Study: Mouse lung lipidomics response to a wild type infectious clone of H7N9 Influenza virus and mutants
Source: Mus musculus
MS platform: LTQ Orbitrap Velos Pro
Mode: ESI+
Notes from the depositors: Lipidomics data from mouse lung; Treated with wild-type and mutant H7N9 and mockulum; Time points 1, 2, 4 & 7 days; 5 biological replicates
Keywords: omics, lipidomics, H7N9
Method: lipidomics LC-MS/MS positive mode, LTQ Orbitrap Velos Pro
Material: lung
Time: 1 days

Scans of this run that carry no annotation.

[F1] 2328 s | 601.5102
m/z 314.2953, RelativeIntensity 100; m/z 313.2591, RelativeIntensity 66; m/z 315.2694, RelativeIntensity 64
m/z 345.3060, RelativeIntensity 16; m/z 583.4696, RelativeIntensity 11; m/z 265.2566, RelativeIntensity 10
m/z 270.2998, RelativeIntensity 8; m/z 263.2358, RelativeIntensity 7; m/z 319.2422, RelativeIntensity 7
m/z 527.5342, RelativeIntensity 6; m/z 239.2473, RelativeIntensity 6; m/z 203.2413, RelativeIntensity 5
m/z 269.2050, RelativeIntensity 5; m/z 321.2368, RelativeIntensity 4; m/z 271.2765, RelativeIntensity 4
m/z 172.9358, RelativeIntensity 4; m/z 316.1276, RelativeIntensity 4; m/z 177.2164, RelativeIntensity 3

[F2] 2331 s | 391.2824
m/z 279.1323, RelativeIntensity 100; m/z 148.9679, RelativeIntensity 93; m/z 113.1090, RelativeIntensity 27
m/z 166.9515, RelativeIntensity 24; m/z 260.9962, RelativeIntensity 22; m/z 373.3001, RelativeIntensity 8
m/z 233.0534, RelativeIntensity 2; m/z 289.1626, RelativeIntensity 1; m/z 251.1542, RelativeIntensity 1
m/z 374.2007, RelativeIntensity 1

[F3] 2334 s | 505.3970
m/z 460.4339, RelativeIntensity 100; m/z 487.1853, RelativeIntensity 65; m/z 488.2938, RelativeIntensity 58
m/z 314.3318, RelativeIntensity 40; m/z 447.4283, RelativeIntensity 34; m/z 335.2983, RelativeIntensity 33
m/z 282.0078, RelativeIntensity 31; m/z 155.0403, RelativeIntensity 29; m/z 469.5565, RelativeIntensity 27
m/z 459.5278, RelativeIntensity 25; m/z 270.2478, RelativeIntensity 23; m/z 470.3419, RelativeIntensity 23
m/z 427.2105, RelativeIntensity 21; m/z 241.0211, RelativeIntensity 21; m/z 418.0126, RelativeIntensity 21
m/z 281.0454, RelativeIntensity 20; m/z 349.2651, RelativeIntensity 20; m/z 451.3353, RelativeIntensity 19

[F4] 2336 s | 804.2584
m/z 503.1146, RelativeIntensity 100; m/z 429.0798, RelativeIntensity 64; m/z 371.0806, RelativeIntensity 63
m/z 741.2272, RelativeIntensity 55; m/z 355.0763, RelativeIntensity 50; m/z 445.0743, RelativeIntensity 49
m/z 281.0265, RelativeIntensity 46; m/z 619.5970, RelativeIntensity 44; m/z 785.6056, RelativeIntensity 24
m/z 519.1288, RelativeIntensity 23; m/z 418.3011, RelativeIntensity 20; m/z 786.6053, RelativeIntensity 20
m/z 341.0927, RelativeIntensity 17; m/z 419.2755, RelativeIntensity 16; m/z 297.0935, RelativeIntensity 15
m/z 386.2762, RelativeIntensity 13; m/z 523.2474, RelativeIntensity 13; m/z 385.3820, RelativeIntensity 9

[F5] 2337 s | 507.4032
m/z 462.3924, RelativeIntensity 100; m/z 489.4532, RelativeIntensity 53; m/z 461.5255, RelativeIntensity 19
m/z 448.4876, RelativeIntensity 18; m/z 155.0929, RelativeIntensity 12; m/z 447.4057, RelativeIntensity 12
m/z 156.1005, RelativeIntensity 10; m/z 471.5035, RelativeIntensity 9; m/z 490.3213, RelativeIntensity 9
m/z 225.2343, RelativeIntensity 6; m/z 253.0992, RelativeIntensity 5; m/z 363.3572, RelativeIntensity 4
m/z 477.3483, RelativeIntensity 4; m/z 445.4018, RelativeIntensity 4; m/z 449.5124, RelativeIntensity 4
m/z 491.1320, RelativeIntensity 4; m/z 222.9654, RelativeIntensity 4; m/z 349.3144, RelativeIntensity 4

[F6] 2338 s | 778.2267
m/z 743.2256, RelativeIntensity 100; m/z 505.1164, RelativeIntensity 38; m/z 742.4832, RelativeIntensity 20
m/z 431.0675, RelativeIntensity 19; m/z 504.1278, RelativeIntensity 15; m/z 281.0349, RelativeIntensity 15
m/z 373.1704, RelativeIntensity 15; m/z 371.0855, RelativeIntensity 14; m/z 447.0991, RelativeIntensity 14
m/z 503.0404, RelativeIntensity 14; m/z 429.0765, RelativeIntensity 12; m/z 372.0728, RelativeIntensity 12
m/z 355.0413, RelativeIntensity 11; m/z 430.0700, RelativeIntensity 11; m/z 445.2050, RelativeIntensity 10
m/z 282.9811, RelativeIntensity 10; m/z 357.0516, RelativeIntensity 9; m/z 760.6523, RelativeIntensity 8

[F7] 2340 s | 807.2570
m/z 744.0833, RelativeIntensity 100; m/z 505.1817, RelativeIntensity 74; m/z 506.1704, RelativeIntensity 48
m/z 665.5487, RelativeIntensity 45; m/z 751.5164, RelativeIntensity 45; m/z 184.0575, RelativeIntensity 42
m/z 504.1660, RelativeIntensity 41; m/z 621.6760, RelativeIntensity 37; m/z 666.6274, RelativeIntensity 35
m/z 283.0250, RelativeIntensity 32; m/z 431.0397, RelativeIntensity 31; m/z 373.1382, RelativeIntensity 28
m/z 372.1795, RelativeIntensity 28; m/z 447.1552, RelativeIntensity 26; m/z 282.0897, RelativeIntensity 25
m/z 503.0815, RelativeIntensity 25; m/z 432.1866, RelativeIntensity 25; m/z 357.1301, RelativeIntensity 24

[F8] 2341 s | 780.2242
m/z 745.1238, RelativeIntensity 100; m/z 507.1216, RelativeIntensity 20; m/z 505.1423, RelativeIntensity 16
m/z 431.0927, RelativeIntensity 15; m/z 506.1550, RelativeIntensity 13; m/z 373.0616, RelativeIntensity 10
m/z 357.0750, RelativeIntensity 10; m/z 184.0434, RelativeIntensity 10; m/z 283.0295, RelativeIntensity 9
m/z 432.1440, RelativeIntensity 8; m/z 447.1098, RelativeIntensity 8; m/z 762.5739, RelativeIntensity 7
m/z 522.1782, RelativeIntensity 6; m/z 523.1022, RelativeIntensity 6; m/z 639.5917, RelativeIntensity 6
m/z 761.8486, RelativeIntensity 5; m/z 372.1001, RelativeIntensity 5; m/z 721.5609, RelativeIntensity 5

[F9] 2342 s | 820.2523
m/z 647.5303, RelativeIntensity 100; m/z 648.5581, RelativeIntensity 53; m/z 221.9041, RelativeIntensity 36
m/z 719.5734, RelativeIntensity 24; m/z 621.5106, RelativeIntensity 23; m/z 625.5748, RelativeIntensity 17
m/z 575.5907, RelativeIntensity 16; m/z 576.6122, RelativeIntensity 11; m/z 599.6150, RelativeIntensity 10
m/z 634.6766, RelativeIntensity 8; m/z 194.9818, RelativeIntensity 8; m/z 626.5925, RelativeIntensity 7
m/z 801.7507, RelativeIntensity 7; m/z 802.7025, RelativeIntensity 7; m/z 635.6372, RelativeIntensity 5
m/z 184.0642, RelativeIntensity 4; m/z 761.5770, RelativeIntensity 4; m/z 665.6851, RelativeIntensity 4

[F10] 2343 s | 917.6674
m/z 470.3624, RelativeIntensity 100; m/z 469.3279, RelativeIntensity 62; m/z 471.3588, RelativeIntensity 57
m/z 899.6548, RelativeIntensity 2; m/z 472.2600, RelativeIntensity 1; m/z 799.6364, RelativeIntensity 1

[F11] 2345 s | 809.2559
m/z 624.6724, RelativeIntensity 100; m/z 746.2716, RelativeIntensity 98; m/z 623.6465, RelativeIntensity 83
m/z 184.0187, RelativeIntensity 62; m/z 506.1918, RelativeIntensity 60; m/z 752.5089, RelativeIntensity 44
m/z 374.1456, RelativeIntensity 40; m/z 373.1505, RelativeIntensity 39; m/z 637.5992, RelativeIntensity 38
m/z 432.2108, RelativeIntensity 38; m/z 790.6570, RelativeIntensity 36; m/z 283.1503, RelativeIntensity 32
m/z 508.2026, RelativeIntensity 32; m/z 791.6135, RelativeIntensity 30; m/z 505.2584, RelativeIntensity 30
m/z 667.6031, RelativeIntensity 29; m/z 753.4346, RelativeIntensity 28; m/z 507.1139, RelativeIntensity 26

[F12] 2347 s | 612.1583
m/z 357.0659, RelativeIntensity 100; m/z 355.0678, RelativeIntensity 82; m/z 299.0597, RelativeIntensity 38
m/z 285.0081, RelativeIntensity 37; m/z 281.0494, RelativeIntensity 35; m/z 356.0683, RelativeIntensity 35
m/z 221.0833, RelativeIntensity 30; m/z 149.0440, RelativeIntensity 22; m/z 223.0636, RelativeIntensity 21
m/z 287.0046, RelativeIntensity 20; m/z 402.9792, RelativeIntensity 13; m/z 417.0316, RelativeIntensity 13
m/z 239.0929, RelativeIntensity 13; m/z 301.0565, RelativeIntensity 12; m/z 283.0462, RelativeIntensity 10
m/z 420.9879, RelativeIntensity 10; m/z 300.0612, RelativeIntensity 9; m/z 222.0856, RelativeIntensity 9

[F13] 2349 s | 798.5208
m/z 780.6346, RelativeIntensity 100; m/z 626.6057, RelativeIntensity 64; m/z 599.5511, RelativeIntensity 45
m/z 184.0652, RelativeIntensity 29; m/z 613.5850, RelativeIntensity 18; m/z 625.6418, RelativeIntensity 14
m/z 657.6676, RelativeIntensity 12; m/z 739.7148, RelativeIntensity 7; m/z 603.8025, RelativeIntensity 6
m/z 781.5231, RelativeIntensity 5; m/z 496.4006, RelativeIntensity 5; m/z 700.6273, RelativeIntensity 5
m/z 639.6218, RelativeIntensity 4; m/z 738.9246, RelativeIntensity 4; m/z 627.6750, RelativeIntensity 4
m/z 779.7827, RelativeIntensity 3; m/z 762.9141, RelativeIntensity 3; m/z 370.3662, RelativeIntensity 3

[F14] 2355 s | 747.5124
m/z 575.6133, RelativeIntensity 100; m/z 729.5944, RelativeIntensity 36; m/z 747.5223, RelativeIntensity 30
m/z 184.0543, RelativeIntensity 24; m/z 621.4788, RelativeIntensity 19; m/z 606.6165, RelativeIntensity 17
m/z 730.5240, RelativeIntensity 15; m/z 469.3109, RelativeIntensity 14; m/z 649.4950, RelativeIntensity 11
m/z 711.6249, RelativeIntensity 9; m/z 364.2510, RelativeIntensity 9; m/z 362.2850, RelativeIntensity 9
m/z 337.2955, RelativeIntensity 9; m/z 301.1678, RelativeIntensity 6; m/z 688.7273, RelativeIntensity 6
m/z 617.5021, RelativeIntensity 6; m/z 687.7100, RelativeIntensity 5; m/z 449.2446, RelativeIntensity 5

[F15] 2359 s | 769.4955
m/z 597.5415, RelativeIntensity 100; m/z 194.9382, RelativeIntensity 38; m/z 575.5867, RelativeIntensity 34
m/z 615.6434, RelativeIntensity 6; m/z 628.5397, RelativeIntensity 2; m/z 513.3649, RelativeIntensity 2
m/z 598.4644, RelativeIntensity 1; m/z 439.1574, RelativeIntensity 1

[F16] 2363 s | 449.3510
m/z 291.1349, RelativeIntensity 100; m/z 290.1427, RelativeIntensity 93; m/z 141.0736, RelativeIntensity 71
m/z 142.1125, RelativeIntensity 52; m/z 289.1641, RelativeIntensity 33; m/z 85.0723, RelativeIntensity 22
m/z 309.1705, RelativeIntensity 20; m/z 99.1001, RelativeIntensity 16; m/z 143.0936, RelativeIntensity 15
m/z 308.2093, RelativeIntensity 15; m/z 86.0832, RelativeIntensity 10; m/z 100.1166, RelativeIntensity 8
m/z 149.0352, RelativeIntensity 5; m/z 307.2831, RelativeIntensity 4; m/z 431.4885, RelativeIntensity 4
m/z 288.2610, RelativeIntensity 4; m/z 389.2726, RelativeIntensity 3; m/z 313.3311, RelativeIntensity 3

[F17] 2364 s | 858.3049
m/z 673.5883, RelativeIntensity 100; m/z 771.6093, RelativeIntensity 48; m/z 840.7031, RelativeIntensity 17
m/z 770.5393, RelativeIntensity 16; m/z 282.9978, RelativeIntensity 12; m/z 651.6759, RelativeIntensity 12
m/z 839.6882, RelativeIntensity 10; m/z 760.6373, RelativeIntensity 8; m/z 208.0392, RelativeIntensity 8
m/z 672.6329, RelativeIntensity 7; m/z 598.5034, RelativeIntensity 7; m/z 798.5450, RelativeIntensity 6
m/z 597.4456, RelativeIntensity 6; m/z 800.5758, RelativeIntensity 5; m/z 615.4659, RelativeIntensity 5
m/z 826.7180, RelativeIntensity 4; m/z 652.4193, RelativeIntensity 4; m/z 402.1591, RelativeIntensity 4

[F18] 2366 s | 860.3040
m/z 675.6993, RelativeIntensity 100; m/z 773.6034, RelativeIntensity 39; m/z 674.6595, RelativeIntensity 36
m/z 772.6757, RelativeIntensity 32; m/z 842.7830, RelativeIntensity 25; m/z 841.8726, RelativeIntensity 21
m/z 653.6316, RelativeIntensity 18; m/z 565.4647, RelativeIntensity 12; m/z 600.6232, RelativeIntensity 11
m/z 824.6078, RelativeIntensity 10; m/z 208.0387, RelativeIntensity 10; m/z 762.6210, RelativeIntensity 10
m/z 761.6344, RelativeIntensity 9; m/z 843.7317, RelativeIntensity 8; m/z 652.7631, RelativeIntensity 8
m/z 800.6350, RelativeIntensity 8; m/z 599.6545, RelativeIntensity 7; m/z 772.0613, RelativeIntensity 7

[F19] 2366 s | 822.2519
m/z 184.0723, RelativeIntensity 100; m/z 222.0124, RelativeIntensity 50; m/z 195.0016, RelativeIntensity 13
m/z 120.9656, RelativeIntensity 10; m/z 223.0161, RelativeIntensity 7; m/z 622.4850, RelativeIntensity 6
m/z 185.0763, RelativeIntensity 4; m/z 639.4914, RelativeIntensity 3; m/z 681.5061, RelativeIntensity 3
m/z 124.0364, RelativeIntensity 3; m/z 124.9993, RelativeIntensity 3; m/z 433.2294, RelativeIntensity 2
m/z 104.1069, RelativeIntensity 2; m/z 600.4958, RelativeIntensity 2; m/z 314.2745, RelativeIntensity 2
m/z 649.5006, RelativeIntensity 1; m/z 313.2710, RelativeIntensity 1; m/z 495.2934, RelativeIntensity 1

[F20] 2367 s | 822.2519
m/z 804.6664, RelativeIntensity 100; m/z 649.6450, RelativeIntensity 89; m/z 221.9740, RelativeIntensity 55
m/z 637.6046, RelativeIntensity 40; m/z 720.5306, RelativeIntensity 39; m/z 622.5853, RelativeIntensity 38
m/z 184.0458, RelativeIntensity 35; m/z 763.6527, RelativeIntensity 35; m/z 803.6671, RelativeIntensity 33
m/z 650.6641, RelativeIntensity 22; m/z 575.5923, RelativeIntensity 20; m/z 626.7208, RelativeIntensity 19
m/z 577.5745, RelativeIntensity 18; m/z 721.6173, RelativeIntensity 17; m/z 604.5758, RelativeIntensity 16
m/z 647.5371, RelativeIntensity 14; m/z 761.7738, RelativeIntensity 14; m/z 433.3623, RelativeIntensity 13

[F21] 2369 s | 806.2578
m/z 505.1151, RelativeIntensity 100; m/z 743.1792, RelativeIntensity 91; m/z 280.9845, RelativeIntensity 43
m/z 503.1390, RelativeIntensity 32; m/z 431.1458, RelativeIntensity 30; m/z 447.1104, RelativeIntensity 29
m/z 521.1823, RelativeIntensity 29; m/z 371.1312, RelativeIntensity 29; m/z 504.1411, RelativeIntensity 26
m/z 373.1712, RelativeIntensity 26; m/z 429.0499, RelativeIntensity 25; m/z 355.1411, RelativeIntensity 23
m/z 445.1330, RelativeIntensity 22; m/z 357.0573, RelativeIntensity 19; m/z 372.1901, RelativeIntensity 19
m/z 297.1560, RelativeIntensity 19; m/z 283.0832, RelativeIntensity 18; m/z 430.1480, RelativeIntensity 16

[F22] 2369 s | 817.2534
m/z 601.5883, RelativeIntensity 100; m/z 633.6117, RelativeIntensity 73; m/z 800.6433, RelativeIntensity 15
m/z 600.6514, RelativeIntensity 15; m/z 773.6670, RelativeIntensity 11; m/z 799.6375, RelativeIntensity 10
m/z 184.0791, RelativeIntensity 9; m/z 759.7212, RelativeIntensity 7; m/z 327.2420, RelativeIntensity 7
m/z 515.1737, RelativeIntensity 5; m/z 625.5150, RelativeIntensity 5; m/z 198.9164, RelativeIntensity 5
m/z 667.5559, RelativeIntensity 5; m/z 632.7461, RelativeIntensity 4; m/z 739.6184, RelativeIntensity 4
m/z 703.9050, RelativeIntensity 4; m/z 702.5084, RelativeIntensity 4; m/z 720.3364, RelativeIntensity 4

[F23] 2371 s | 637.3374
m/z 431.1725, RelativeIntensity 100; m/z 637.3387, RelativeIntensity 54; m/z 367.2018, RelativeIntensity 35
m/z 311.1393, RelativeIntensity 31; m/z 281.1289, RelativeIntensity 24; m/z 375.1104, RelativeIntensity 14
m/z 337.1913, RelativeIntensity 13; m/z 255.0768, RelativeIntensity 13; m/z 243.0170, RelativeIntensity 13
m/z 385.2121, RelativeIntensity 11; m/z 225.0664, RelativeIntensity 9; m/z 581.2377, RelativeIntensity 7
m/z 525.1747, RelativeIntensity 6; m/z 161.0355, RelativeIntensity 6; m/z 319.0481, RelativeIntensity 6
m/z 293.1288, RelativeIntensity 5; m/z 393.0846, RelativeIntensity 5; m/z 147.1161, RelativeIntensity 5

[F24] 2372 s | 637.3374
m/z 431.2011, RelativeIntensity 100; m/z 375.1320, RelativeIntensity 39; m/z 581.2987, RelativeIntensity 23
m/z 353.1732, RelativeIntensity 21; m/z 297.1189, RelativeIntensity 14; m/z 367.2927, RelativeIntensity 10
m/z 229.0715, RelativeIntensity 6; m/z 285.1481, RelativeIntensity 6; m/z 432.1807, RelativeIntensity 4
m/z 385.3048, RelativeIntensity 4; m/z 337.2722, RelativeIntensity 4; m/z 311.1404, RelativeIntensity 4
m/z 215.1405, RelativeIntensity 3; m/z 417.1904, RelativeIntensity 3; m/z 281.1831, RelativeIntensity 2
m/z 267.1349, RelativeIntensity 2; m/z 315.2761, RelativeIntensity 2; m/z 376.1145, RelativeIntensity 2

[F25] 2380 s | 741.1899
m/z 643.6162, RelativeIntensity 100; m/z 723.5311, RelativeIntensity 71; m/z 681.4274, RelativeIntensity 61
m/z 682.5168, RelativeIntensity 56; m/z 600.5695, RelativeIntensity 55; m/z 722.5649, RelativeIntensity 46
m/z 642.6627, RelativeIntensity 30; m/z 617.5078, RelativeIntensity 20; m/z 485.0175, RelativeIntensity 20
m/z 184.0130, RelativeIntensity 20; m/z 696.6079, RelativeIntensity 19; m/z 459.0757, RelativeIntensity 16
m/z 522.5197, RelativeIntensity 15; m/z 659.4229, RelativeIntensity 15; m/z 599.4901, RelativeIntensity 14
m/z 684.1342, RelativeIntensity 14; m/z 724.5959, RelativeIntensity 13; m/z 640.3169, RelativeIntensity 13

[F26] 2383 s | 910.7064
m/z 825.7844, RelativeIntensity 100; m/z 650.5680, RelativeIntensity 94; m/z 791.6787, RelativeIntensity 94
m/z 892.6033, RelativeIntensity 85; m/z 834.8927, RelativeIntensity 57; m/z 771.6691, RelativeIntensity 55
m/z 725.6833, RelativeIntensity 43; m/z 823.7148, RelativeIntensity 41; m/z 429.3358, RelativeIntensity 30
m/z 648.6017, RelativeIntensity 30; m/z 283.1638, RelativeIntensity 30; m/z 613.6871, RelativeIntensity 25
m/z 627.4218, RelativeIntensity 25; m/z 848.7268, RelativeIntensity 23; m/z 852.7457, RelativeIntensity 21
m/z 593.7358, RelativeIntensity 21; m/z 770.7312, RelativeIntensity 21; m/z 371.2641, RelativeIntensity 20

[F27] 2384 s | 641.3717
m/z 194.9624, RelativeIntensity 100; m/z 623.4102, RelativeIntensity 21; m/z 341.3401, RelativeIntensity 11
m/z 456.3629, RelativeIntensity 8; m/z 624.4536, RelativeIntensity 7; m/z 578.5173, RelativeIntensity 6
m/z 342.2380, RelativeIntensity 6; m/z 516.5012, RelativeIntensity 6; m/z 377.1288, RelativeIntensity 6
m/z 434.1506, RelativeIntensity 5; m/z 395.2264, RelativeIntensity 5; m/z 543.4838, RelativeIntensity 5
m/z 581.3811, RelativeIntensity 5; m/z 583.4295, RelativeIntensity 4; m/z 596.6039, RelativeIntensity 4
m/z 609.4312, RelativeIntensity 4; m/z 469.3629, RelativeIntensity 4; m/z 433.2292, RelativeIntensity 4

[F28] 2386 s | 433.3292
m/z 289.1109, RelativeIntensity 100; m/z 275.0508, RelativeIntensity 99; m/z 141.0355, RelativeIntensity 61
m/z 127.0268, RelativeIntensity 54; m/z 148.9482, RelativeIntensity 28; m/z 85.0809, RelativeIntensity 27
m/z 293.1269, RelativeIntensity 26; m/z 307.1840, RelativeIntensity 25; m/z 320.8668, RelativeIntensity 24
m/z 322.8872, RelativeIntensity 18; m/z 99.0826, RelativeIntensity 14; m/z 415.3860, RelativeIntensity 12
m/z 288.1644, RelativeIntensity 5; m/z 416.3033, RelativeIntensity 4; m/z 210.9623, RelativeIntensity 3
m/z 208.9751, RelativeIntensity 3; m/z 414.4477, RelativeIntensity 3; m/z 313.3020, RelativeIntensity 3

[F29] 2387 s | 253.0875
m/z 211.0361, RelativeIntensity 100; m/z 235.1676, RelativeIntensity 90; m/z 195.0044, RelativeIntensity 74
m/z 193.0136, RelativeIntensity 23; m/z 217.2734, RelativeIntensity 15; m/z 207.1982, RelativeIntensity 13
m/z 197.1044, RelativeIntensity 12; m/z 169.0953, RelativeIntensity 8; m/z 111.1135, RelativeIntensity 6
m/z 153.1367, RelativeIntensity 5; m/z 151.0665, RelativeIntensity 5; m/z 179.1490, RelativeIntensity 4
m/z 177.0701, RelativeIntensity 3; m/z 225.2328, RelativeIntensity 3; m/z 212.0111, RelativeIntensity 3
m/z 127.1301, RelativeIntensity 3; m/z 165.1931, RelativeIntensity 3; m/z 210.1308, RelativeIntensity 3

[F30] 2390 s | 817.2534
m/z 184.0722, RelativeIntensity 100; m/z 198.9731, RelativeIntensity 32; m/z 447.3385, RelativeIntensity 12
m/z 185.0760, RelativeIntensity 7; m/z 364.2388, RelativeIntensity 6; m/z 675.4138, RelativeIntensity 6
m/z 245.1052, RelativeIntensity 5; m/z 354.8817, RelativeIntensity 5; m/z 788.2188, RelativeIntensity 5
m/z 325.2349, RelativeIntensity 5; m/z 689.5508, RelativeIntensity 5; m/z 222.7914, RelativeIntensity 5
m/z 601.9597, RelativeIntensity 5; m/z 460.6958, RelativeIntensity 5; m/z 763.2757, RelativeIntensity 5
m/z 386.9337, RelativeIntensity 4; m/z 91.0724, RelativeIntensity 4
